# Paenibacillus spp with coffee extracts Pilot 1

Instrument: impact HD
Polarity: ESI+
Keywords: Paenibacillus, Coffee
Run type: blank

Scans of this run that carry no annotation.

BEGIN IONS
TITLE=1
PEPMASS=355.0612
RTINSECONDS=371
284.9975 999
266.9855 379
268.9659 260
73.0138 175
286.9946 164
285.9996 156
267.9879 103
270.9601 81
303.0087 80
91.0274 70
269.9645 64
250.9547 45
END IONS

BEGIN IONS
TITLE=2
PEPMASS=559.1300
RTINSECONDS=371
559.1288 999
357.0594 57
301.0490 50
225.0300 43
227.0251 39
223.0471 39
299.0509 37
286.9951 37
284.9969 25
300.0494 25
224.0474 20
285.9985 20
358.0610 19
226.0265 17
END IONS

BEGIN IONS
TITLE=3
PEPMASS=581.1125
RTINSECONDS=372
541.1191 999
299.0496 941
542.1188 662
543.1183 474
149.0211 435
167.0334 324
344.9660 320
281.0382 288
136.9762 273
211.0014 269
300.0503 249
467.0982 186
468.0974 181
469.0973 136
END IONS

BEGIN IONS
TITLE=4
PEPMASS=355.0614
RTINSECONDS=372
284.9972 999
268.9672 350
266.9846 139
286.9926 124
73.0145 111
303.0099 102
285.9973 97
91.0275 78
270.9576 45
END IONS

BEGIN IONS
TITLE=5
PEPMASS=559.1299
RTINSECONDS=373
559.1291 999
357.0590 50
223.0462 43
225.0275 43
301.0475 42
299.0502 29
286.9956 27
227.0239 27
284.9980 26
356.0602 21
355.0611 21
224.0473 20
300.0506 20
226.0274 19
END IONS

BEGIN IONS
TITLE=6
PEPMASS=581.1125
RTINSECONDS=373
541.1182 999
299.0508 860
542.1188 675
543.1161 483
136.9761 368
211.0023 326
149.0210 294
281.0373 281
344.9677 271
167.0342 243
467.1010 224
300.0490 222
359.0265 180
468.0991 175
END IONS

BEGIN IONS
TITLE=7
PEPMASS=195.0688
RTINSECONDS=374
138.0421 999
195.0689 265
110.0436 233
123.0161 152
109.0130 64
83.0287 48
END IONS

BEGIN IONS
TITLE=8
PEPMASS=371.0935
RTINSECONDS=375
284.9979 999
266.9863 510
299.0497 430
268.9665 366
73.0138 290
285.9996 219
167.0353 201
283.0193 200
281.0367 190
286.9932 137
91.0271 111
169.0130 106
149.0221 102
301.0472 96
END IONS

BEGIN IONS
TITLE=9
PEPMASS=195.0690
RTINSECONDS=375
138.0423 999
110.0438 270
195.0686 259
123.0171 179
83.0294 76
109.0115 60
139.0453 59
END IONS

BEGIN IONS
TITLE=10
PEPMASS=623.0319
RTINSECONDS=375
540.0042 999
623.0319 808
477.9855 423
558.0153 294
393.9642 270
475.9903 218
455.9836 216
331.9437 155
415.9672 139
413.9714 128
351.9521 108
541.0054 91
289.9315 74
559.1288 70
END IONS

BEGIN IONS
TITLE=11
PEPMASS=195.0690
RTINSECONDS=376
138.0418 999
110.0437 280
195.0682 240
123.0167 187
83.0291 77
END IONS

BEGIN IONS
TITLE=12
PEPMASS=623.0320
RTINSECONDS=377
540.0038 999
623.0317 764
477.9861 382
558.0141 322
393.9643 257
475.9910 234
455.9836 188
413.9712 143
415.9667 133
331.9431 113
541.0087 102
351.9500 88
289.9319 68
353.9474 60
END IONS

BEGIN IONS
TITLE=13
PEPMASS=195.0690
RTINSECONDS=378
138.0421 999
110.0436 231
195.0691 222
123.0172 168
83.0293 90
END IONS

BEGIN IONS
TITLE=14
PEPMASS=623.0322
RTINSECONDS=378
540.0043 999
623.0315 751
477.9865 342
558.0159 318
475.9891 260
393.9639 254
455.9828 197
413.9700 178
415.9657 152
331.9430 145
351.9515 102
541.0074 90
457.9781 88
289.9308 70
END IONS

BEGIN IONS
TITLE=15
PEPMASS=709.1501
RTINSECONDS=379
709.1495 999
537.4849 37
559.1227 20
228.9684 16
707.1695 14
538.4869 14
223.0475 12
299.0510 11
356.0587 11
225.0324 10
355.0612 8
373.0919 8
188.9479 8
214.9473 7
END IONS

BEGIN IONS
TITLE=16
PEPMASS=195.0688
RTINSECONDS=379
138.0419 999
110.0436 255
195.0687 255
123.0172 217
83.0296 87
109.0122 42
END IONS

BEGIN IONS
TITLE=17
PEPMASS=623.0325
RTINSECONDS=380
540.0034 999
623.0320 726
477.9850 373
558.0145 311
393.9641 262
475.9911 234
455.9828 221
415.9664 163
413.9709 137
331.9449 120
351.9503 87
289.9305 74
541.0060 73
395.9597 61
END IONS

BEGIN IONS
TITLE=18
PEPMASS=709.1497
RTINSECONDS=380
709.1487 999
537.4848 31
214.9520 12
538.4911 12
707.1648 12
223.0471 10
559.1329 9
361.0216 9
431.0805 9
357.0589 8
228.9657 7
356.0673 7
355.0611 7
283.0386 7
END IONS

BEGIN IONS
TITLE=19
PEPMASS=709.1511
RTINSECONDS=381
709.1489 999
537.4842 38
228.9661 21
538.4937 19
707.1666 16
299.0515 14
214.9513 13
223.0491 10
357.0537 9
705.5121 9
430.0877 8
567.4829 8
359.0211 8
END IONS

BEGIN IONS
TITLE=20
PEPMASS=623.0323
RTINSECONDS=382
540.0031 999
623.0316 827
477.9846 378
558.0150 337
393.9641 257
475.9889 219
455.9827 216
415.9651 151
413.9699 134
331.9427 134
351.9507 94
541.0068 77
457.9794 57
289.9324 56
END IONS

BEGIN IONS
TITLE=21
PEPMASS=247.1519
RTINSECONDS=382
124.0610 999
148.0641 322
107.0327 147
165.0892 118
125.0625 92
184.8707 86
154.0488 70
120.0542 57
98.0324 51
END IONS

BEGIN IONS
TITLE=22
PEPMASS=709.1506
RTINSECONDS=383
709.1495 999
537.4833 46
538.4888 33
705.5134 29
707.1687 29
299.0530 23
228.9669 18
356.0555 16
214.9555 15
707.5132 13
706.9594 12
706.4882 12
END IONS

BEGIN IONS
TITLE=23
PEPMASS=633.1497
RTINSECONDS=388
633.1502 999
631.4755 81
357.0594 52
356.0599 27
355.0611 26
300.0510 23
301.0486 20
299.0507 20
223.0474 19
284.9965 19
225.0406 15
285.9930 14
361.0223 12
358.0565 10
END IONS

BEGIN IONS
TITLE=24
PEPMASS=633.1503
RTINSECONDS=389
633.1497 999
357.0588 51
223.0465 28
299.0508 28
301.0481 27
355.0606 27
356.0628 26
284.9972 24
286.9971 21
300.0507 19
225.0320 16
358.0601 15
227.0236 15
224.0479 14
END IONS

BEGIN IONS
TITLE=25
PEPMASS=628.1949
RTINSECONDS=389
355.0606 999
299.0500 575
223.0469 562
284.9973 468
356.0617 422
225.0275 357
359.0194 274
357.0586 217
300.0508 177
266.9854 157
371.0930 152
281.0379 137
224.0476 126
285.9973 115
END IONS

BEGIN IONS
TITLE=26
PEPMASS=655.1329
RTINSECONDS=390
467.0969 999
541.1196 739
211.0014 507
468.1001 476
542.1168 475
285.0257 311
543.1187 261
469.0972 236
615.1398 220
655.1279 220
616.1394 160
355.0585 138
544.1166 120
136.9758 119
END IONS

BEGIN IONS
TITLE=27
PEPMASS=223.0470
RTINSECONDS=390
208.9940 999
190.9815 684
207.0146 534
169.0135 112
210.9928 107
209.9952 95
151.0016 87
214.9671 80
191.9834 77
196.9550 75
192.9806 69
189.0044 58
208.0160 53
164.9633 43
END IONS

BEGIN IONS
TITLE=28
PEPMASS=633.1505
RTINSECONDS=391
633.1496 999
357.0586 68
223.0469 39
301.0480 37
355.0608 37
356.0617 32
299.0507 31
225.0274 30
284.9975 29
286.9951 26
300.0510 22
361.0180 22
224.0484 19
358.0586 19
END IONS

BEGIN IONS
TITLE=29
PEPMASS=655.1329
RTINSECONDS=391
467.0977 999
541.1176 842
211.0016 578
542.1205 461
468.0983 447
469.0943 299
543.1168 289
285.0245 254
615.1389 232
655.1321 230
136.9759 191
616.1360 134
212.0027 110
544.1158 106
END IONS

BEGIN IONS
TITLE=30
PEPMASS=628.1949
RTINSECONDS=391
355.0609 999
299.0503 611
284.9972 535
223.0470 534
356.0618 425
225.0272 340
359.0200 293
357.0589 219
300.0510 161
281.0385 154
371.0923 150
224.0475 131
285.9975 128
266.9857 125
END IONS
